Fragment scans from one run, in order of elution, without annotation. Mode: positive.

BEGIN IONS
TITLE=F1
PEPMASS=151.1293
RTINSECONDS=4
103.052 42
108.080 31
118.062 40
119.076 47
120.080 157
121.087 37
132.001 125
134.095 288
135.066 32
135.104 999
136.107 110
137.114 37
138.090 30
151.132 166
END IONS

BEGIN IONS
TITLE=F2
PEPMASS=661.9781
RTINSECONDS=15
219.898 104
337.885 96
369.435 113
378.847 111
455.971 100
501.881 87
536.835 120
582.193 118
602.067 100
622.030 130
641.027 104
651.048 141
659.980 999
661.981 115
END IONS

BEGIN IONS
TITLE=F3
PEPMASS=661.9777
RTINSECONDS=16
335.938 134
340.888 113
351.810 99
400.791 90
408.984 117
463.528 95
465.901 101
521.245 106
556.490 95
602.033 97
607.088 102
623.035 110
641.007 93
659.985 999
END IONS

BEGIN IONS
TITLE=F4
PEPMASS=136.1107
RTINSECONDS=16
92.023 64
94.039 85
98.094 34
109.050 18
110.052 35
118.066 30
119.035 999
120.038 101
120.083 51
120.850 19
121.034 22
121.088 23
134.096 24
136.112 63
END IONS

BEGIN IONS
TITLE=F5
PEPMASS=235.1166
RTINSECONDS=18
93.045 131
110.071 749
119.013 102
135.017 126
162.107 194
174.043 129
175.989 106
177.003 157
190.054 111
194.003 116
201.928 104
207.125 208
218.102 128
235.118 999
END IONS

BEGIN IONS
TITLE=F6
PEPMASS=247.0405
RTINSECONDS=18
109.021 159
132.956 154
136.025 152
160.033 159
172.025 171
191.044 164
201.032 169
202.035 205
205.989 154
213.029 174
216.134 169
245.054 164
245.091 176
247.042 999
END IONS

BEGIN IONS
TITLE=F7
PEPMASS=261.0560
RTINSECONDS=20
100.993 80
101.947 79
127.885 88
128.986 102
131.002 93
158.997 90
168.111 87
172.961 90
180.041 104
184.977 84
193.001 84
217.030 80
229.031 347
261.058 999
END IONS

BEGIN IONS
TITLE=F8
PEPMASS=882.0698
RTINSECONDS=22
229.034 119
257.100 72
258.102 62
259.044 210
261.057 999
262.063 140
263.066 57
339.174 56
473.475 67
478.067 65
622.049 57
644.000 77
658.371 58
709.615 65
END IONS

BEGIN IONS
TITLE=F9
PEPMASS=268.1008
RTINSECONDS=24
128.067 67
136.062 999
136.920 66
137.062 112
170.979 65
180.107 95
192.062 66
195.150 64
195.912 88
222.076 77
229.030 140
229.214 77
237.134 68
253.227 84
END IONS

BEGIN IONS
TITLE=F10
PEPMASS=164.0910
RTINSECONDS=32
91.056 115
105.033 119
108.055 83
110.972 121
120.038 101
120.080 137
121.062 83
133.976 180
135.103 94
136.108 137
137.079 115
148.060 141
162.082 123
164.090 999
END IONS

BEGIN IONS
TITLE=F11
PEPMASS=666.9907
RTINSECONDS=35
248.022 150
341.972 113
396.237 91
430.919 91
441.301 88
505.006 98
558.411 94
602.043 84
622.024 999
623.024 174
624.073 128
641.021 101
641.495 121
667.000 94
END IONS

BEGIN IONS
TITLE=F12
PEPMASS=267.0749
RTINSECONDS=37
104.986 93
127.964 95
146.996 113
151.007 97
196.933 97
203.074 145
212.138 99
212.916 90
216.052 95
222.990 110
231.940 95
245.138 124
265.100 90
267.077 999
END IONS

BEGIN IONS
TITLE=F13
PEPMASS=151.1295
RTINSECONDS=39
105.061 43
106.072 43
120.080 144
122.096 57
123.072 45
128.963 34
128.983 40
132.003 77
134.094 231
135.104 999
136.108 82
137.110 49
138.005 34
151.130 264
END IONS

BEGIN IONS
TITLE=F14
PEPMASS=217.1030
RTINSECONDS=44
98.981 99
110.972 110
112.044 144
123.054 156
128.986 86
129.978 117
131.007 169
140.948 131
166.988 88
174.991 147
217.104 999
END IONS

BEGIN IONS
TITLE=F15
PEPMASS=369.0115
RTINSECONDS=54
157.081 768
187.143 756
243.937 897
247.942 999
265.943 858
274.907 679
283.088 871
326.891 704
327.078 743
329.991 730
339.002 819
344.893 704
354.937 692
358.003 704
END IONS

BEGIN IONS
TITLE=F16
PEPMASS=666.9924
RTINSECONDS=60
330.228 76
342.234 119
351.944 90
361.022 76
375.874 77
391.974 76
453.535 99
519.007 80
545.539 97
590.811 79
602.785 74
622.028 999
622.648 101
650.712 84
END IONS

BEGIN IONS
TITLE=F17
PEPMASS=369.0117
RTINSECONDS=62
225.051 400
276.987 407
277.089 414
288.988 500
295.757 457
318.992 492
329.104 485
329.993 392
338.998 407
340.101 485
341.244 450
349.011 999
350.016 485
359.242 442
END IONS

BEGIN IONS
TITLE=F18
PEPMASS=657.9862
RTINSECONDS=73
97.101 537
217.922 559
348.005 634
366.869 440
471.048 473
526.273 473
539.989 580
602.018 644
615.981 559
630.019 537
637.163 462
638.806 548
650.733 612
651.037 999
END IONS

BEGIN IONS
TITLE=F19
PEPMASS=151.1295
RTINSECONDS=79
112.952 48
120.081 69
121.085 55
132.005 82
132.044 53
132.074 46
133.930 44
133.990 42
134.096 244
135.104 999
136.108 155
137.025 52
137.114 43
151.129 99
END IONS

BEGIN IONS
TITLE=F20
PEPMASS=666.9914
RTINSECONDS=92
197.974 102
455.971 99
477.983 138
506.842 106
521.885 125
533.686 104
535.066 113
539.988 143
540.022 143
550.515 97
575.900 97
622.028 999
623.031 108
648.997 81
END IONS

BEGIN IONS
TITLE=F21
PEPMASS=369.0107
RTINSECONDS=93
160.996 470
231.934 604
247.931 999
260.246 487
299.916 562
319.994 562
323.227 630
327.215 504
328.238 495
331.002 722
348.213 613
348.995 520
358.010 504
362.669 479
END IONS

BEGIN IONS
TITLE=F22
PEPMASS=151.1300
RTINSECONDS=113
92.023 217
117.069 192
120.080 477
123.048 242
128.019 443
132.005 326
132.087 263
132.933 242
134.096 740
135.104 886
136.110 999
148.111 213
149.127 238
151.131 401
END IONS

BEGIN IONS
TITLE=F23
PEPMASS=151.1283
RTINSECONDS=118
109.098 62
110.006 109
118.062 69
120.081 106
124.021 90
128.018 87
132.002 156
134.094 417
135.104 999
136.044 45
136.107 171
148.108 66
151.128 87
END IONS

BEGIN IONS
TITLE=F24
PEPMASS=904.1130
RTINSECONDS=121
283.068 66
283.106 326
284.107 74
337.274 57
456.880 58
484.980 61
509.008 63
622.019 80
643.003 73
644.008 999
645.005 178
646.014 103
662.308 67
705.966 97
END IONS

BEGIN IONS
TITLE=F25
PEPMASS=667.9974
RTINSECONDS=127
276.080 102
416.963 97
529.112 123
539.996 97
550.870 83
560.911 85
568.896 78
589.819 94
590.506 83
600.388 78
608.029 80
622.023 999
623.036 142
641.500 104
END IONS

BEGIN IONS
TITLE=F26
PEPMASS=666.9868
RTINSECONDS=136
267.943 109
341.233 100
413.273 135
506.712 96
559.832 82
574.979 98
602.331 86
622.026 999
622.861 131
623.026 160
624.044 94
634.001 113
638.947 86
652.017 127
END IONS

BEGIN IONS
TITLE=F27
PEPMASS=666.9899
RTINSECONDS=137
293.857 82
295.192 85
296.990 104
366.903 103
419.462 97
505.888 101
558.008 92
574.969 99
582.058 82
604.452 103
621.903 89
622.026 999
623.029 259
641.013 118
END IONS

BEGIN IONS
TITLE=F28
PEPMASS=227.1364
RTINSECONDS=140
101.949 165
112.958 179
114.955 134
136.109 190
149.972 136
156.134 147
157.980 131
179.990 140
186.955 211
187.994 138
193.128 190
208.068 136
208.117 129
227.137 999
END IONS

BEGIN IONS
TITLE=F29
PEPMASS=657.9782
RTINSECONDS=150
199.067 733
266.921 599
293.175 411
337.091 611
403.017 422
425.438 599
445.908 533
446.774 455
560.812 488
602.011 588
602.976 677
620.554 777
641.005 999
651.037 588
END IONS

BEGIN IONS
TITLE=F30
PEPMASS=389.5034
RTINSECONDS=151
131.003 626
149.022 999
196.916 674
228.946 879
249.262 722
271.945 698
311.946 674
335.208 614
338.997 638
346.410 867
349.004 734
353.087 638
364.084 626
370.063 734
END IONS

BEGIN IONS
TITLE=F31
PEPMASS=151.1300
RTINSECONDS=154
104.007 45
104.050 72
120.080 76
122.092 66
128.018 30
132.000 94
134.096 309
135.105 999
135.138 42
136.103 159
137.109 76
149.132 89
151.131 198
END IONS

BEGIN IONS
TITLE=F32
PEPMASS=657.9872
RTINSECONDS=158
232.917 586
329.089 500
369.993 521
384.984 727
428.955 597
481.576 684
492.941 489
597.952 500
601.413 532
602.016 576
622.013 597
640.996 999
651.027 652
651.992 640
END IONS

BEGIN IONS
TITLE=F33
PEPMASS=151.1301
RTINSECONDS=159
105.070 92
107.070 70
107.089 79
120.077 68
122.100 70
132.000 107
134.096 246
135.006 54
135.103 999
135.128 45
136.110 65
148.109 82
149.132 61
151.130 357
END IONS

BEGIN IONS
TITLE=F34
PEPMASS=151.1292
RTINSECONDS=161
92.014 52
93.067 81
94.997 66
110.006 64
110.977 66
120.080 120
121.082 131
132.005 70
134.097 608
135.103 999
136.105 145
151.132 216
END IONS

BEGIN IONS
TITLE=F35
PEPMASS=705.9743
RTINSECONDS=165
318.948 102
351.996 151
455.987 108
513.968 113
540.008 135
541.854 131
602.025 326
622.020 170
622.255 115
623.020 121
644.006 999
645.008 168
646.026 119
705.984 387
END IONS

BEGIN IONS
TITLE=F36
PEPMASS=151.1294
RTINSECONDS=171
103.054 71
106.065 65
110.008 68
119.071 72
120.081 80
121.083 80
122.054 62
131.999 84
134.097 296
135.103 999
136.109 90
147.040 79
148.103 75
151.128 243
END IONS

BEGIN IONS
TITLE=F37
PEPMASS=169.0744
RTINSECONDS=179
111.008 63
115.055 132
116.929 74
117.062 63
125.986 66
128.972 63
140.053 91
142.069 79
149.086 68
150.128 72
151.100 81
152.948 68
153.019 69
169.076 999
END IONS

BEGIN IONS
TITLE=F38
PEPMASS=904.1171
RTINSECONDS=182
283.106 214
297.999 50
356.968 53
368.999 55
413.937 58
623.005 53
624.839 54
633.490 56
644.009 999
645.011 185
646.009 62
647.011 55
723.428 52
759.068 56
END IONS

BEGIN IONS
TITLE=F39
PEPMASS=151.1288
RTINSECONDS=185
88.015 56
105.019 68
107.068 47
108.079 63
115.000 65
119.069 33
120.079 221
121.084 68
132.003 139
134.096 294
135.105 999
136.109 284
138.132 68
151.130 268
END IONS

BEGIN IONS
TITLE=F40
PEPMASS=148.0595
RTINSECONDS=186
105.055 95
106.003 114
107.068 144
118.077 76
120.078 106
122.092 97
123.017 88
124.014 75
132.004 216
134.099 453
135.104 999
135.154 80
138.092 86
END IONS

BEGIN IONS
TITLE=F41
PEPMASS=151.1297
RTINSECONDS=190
90.906 58
100.957 52
106.063 60
107.071 62
107.089 76
110.006 63
120.081 80
121.089 85
132.000 62
134.096 325
135.104 999
136.106 307
149.057 75
151.130 317
END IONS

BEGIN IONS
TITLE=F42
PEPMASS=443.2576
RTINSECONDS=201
183.109 115
232.125 91
233.125 999
234.128 234
249.095 108
251.132 162
285.114 96
290.096 96
293.056 101
295.189 91
303.144 115
321.016 127
335.183 145
390.125 127
END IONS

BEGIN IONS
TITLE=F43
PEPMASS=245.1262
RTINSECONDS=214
120.078 342
126.084 90
135.120 89
153.062 137
154.074 662
155.079 90
160.111 94
172.113 82
173.117 77
180.129 79
190.136 111
191.010 82
217.136 73
245.127 999
END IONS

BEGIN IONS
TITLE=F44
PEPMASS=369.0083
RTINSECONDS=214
230.914 439
243.941 373
254.931 475
297.992 415
301.080 975
308.979 385
319.101 999
321.127 385
329.078 632
330.709 445
340.006 475
347.090 523
349.008 704
359.998 512
END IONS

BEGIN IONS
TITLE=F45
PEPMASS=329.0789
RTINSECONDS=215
136.006 161
154.018 165
249.083 153
256.067 120
274.075 103
283.077 831
284.077 158
292.083 115
301.087 999
302.090 147
319.097 649
320.099 133
327.105 115
329.077 124
END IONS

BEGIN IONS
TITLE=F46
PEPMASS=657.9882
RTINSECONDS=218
284.026 647
295.209 428
420.951 714
423.732 571
441.301 447
448.821 466
510.949 695
569.841 485
589.698 571
602.018 419
609.468 438
622.027 999
641.000 970
641.515 428
END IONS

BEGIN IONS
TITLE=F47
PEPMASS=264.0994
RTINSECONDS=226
117.030 321
120.046 226
125.076 254
137.011 214
138.061 309
151.051 238
159.011 254
160.049 464
169.057 325
199.067 238
213.090 290
231.033 262
245.126 349
264.101 999
END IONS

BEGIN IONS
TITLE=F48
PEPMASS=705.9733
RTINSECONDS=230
151.002 146
248.038 144
275.971 162
448.926 119
519.996 119
529.125 144
533.879 133
550.510 140
562.010 128
599.969 155
633.400 128
644.006 999
644.999 261
705.979 450
END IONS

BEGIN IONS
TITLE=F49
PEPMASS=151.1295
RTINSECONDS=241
104.050 70
106.008 80
107.066 63
116.930 56
117.073 89
120.081 118
121.102 72
132.005 65
134.097 316
135.104 999
136.109 195
138.092 57
146.999 82
151.128 248
END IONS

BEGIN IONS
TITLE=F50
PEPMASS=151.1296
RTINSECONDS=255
91.050 45
109.079 55
110.008 35
118.066 41
120.081 60
121.089 58
132.003 101
133.013 48
134.096 346
134.939 41
135.103 999
136.107 166
149.076 63
151.130 201
END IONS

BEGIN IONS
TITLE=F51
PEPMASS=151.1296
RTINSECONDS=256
103.037 34
104.013 56
110.006 44
121.086 40
128.988 44
132.003 40
133.006 44
134.095 320
134.118 49
135.103 999
136.109 102
145.072 54
148.113 42
151.131 97
END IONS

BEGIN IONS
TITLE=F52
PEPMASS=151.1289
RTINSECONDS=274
93.092 31
97.964 32
104.007 30
107.072 28
115.058 33
119.076 34
120.080 84
130.023 37
132.003 53
134.043 32
134.096 270
135.104 999
136.107 83
151.133 108
END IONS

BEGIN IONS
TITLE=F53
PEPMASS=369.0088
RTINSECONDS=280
135.001 614
186.956 687
189.051 677
215.026 656
243.934 645
267.995 666
270.967 697
285.942 645
301.120 770
312.702 635
327.074 739
339.000 749
348.999 999
360.013 718
END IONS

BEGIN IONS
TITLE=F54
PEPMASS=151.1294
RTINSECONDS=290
91.052 83
92.060 49
105.057 52
106.069 56
107.072 48
110.007 89
110.974 52
120.080 96
133.088 60
134.096 470
135.105 999
136.107 144
139.062 57
151.130 248
END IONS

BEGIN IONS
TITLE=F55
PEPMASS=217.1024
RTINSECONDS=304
147.006 119
159.080 144
165.005 110
165.062 130
169.031 119
170.189 151
173.018 133
174.992 217
193.003 169
194.122 144
194.939 110
199.101 103
212.907 91
217.105 999
END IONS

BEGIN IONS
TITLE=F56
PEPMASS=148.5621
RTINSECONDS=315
104.011 51
106.004 167
106.067 68
118.014 51
118.064 136
120.081 142
120.962 53
122.096 67
133.088 136
134.050 59
134.096 428
134.976 61
135.105 999
136.106 74
END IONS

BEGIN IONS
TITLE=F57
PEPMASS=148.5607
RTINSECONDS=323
93.071 58
94.068 46
104.052 62
106.006 119
110.006 68
120.080 171
122.098 49
124.015 113
125.970 72
130.014 50
134.095 355
135.105 999
145.032 32
147.037 51
END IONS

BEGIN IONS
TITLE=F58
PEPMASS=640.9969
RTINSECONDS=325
155.077 182
318.916 170
331.020 170
368.025 179
420.470 200
440.370 209
497.015 209
542.689 191
554.655 218
596.450 254
602.016 197
618.948 200
623.040 179
640.999 999
END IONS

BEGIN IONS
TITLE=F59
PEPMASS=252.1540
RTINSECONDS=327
114.972 76
130.016 69
138.068 109
139.113 55
141.016 59
168.940 78
170.065 67
175.923 66
180.990 58
183.020 55
230.959 77
231.038 95
237.021 66
252.156 999
END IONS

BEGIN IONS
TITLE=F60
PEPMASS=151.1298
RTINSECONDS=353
91.056 40
110.058 45
116.931 44
120.078 107
121.082 42
132.005 73
134.095 371
134.118 33
135.104 999
136.108 51
137.109 47
148.113 37
148.863 30
151.131 270
END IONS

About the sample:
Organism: Streptococcus oralis
Acquired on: maXis
Material: biofilm extract
Project: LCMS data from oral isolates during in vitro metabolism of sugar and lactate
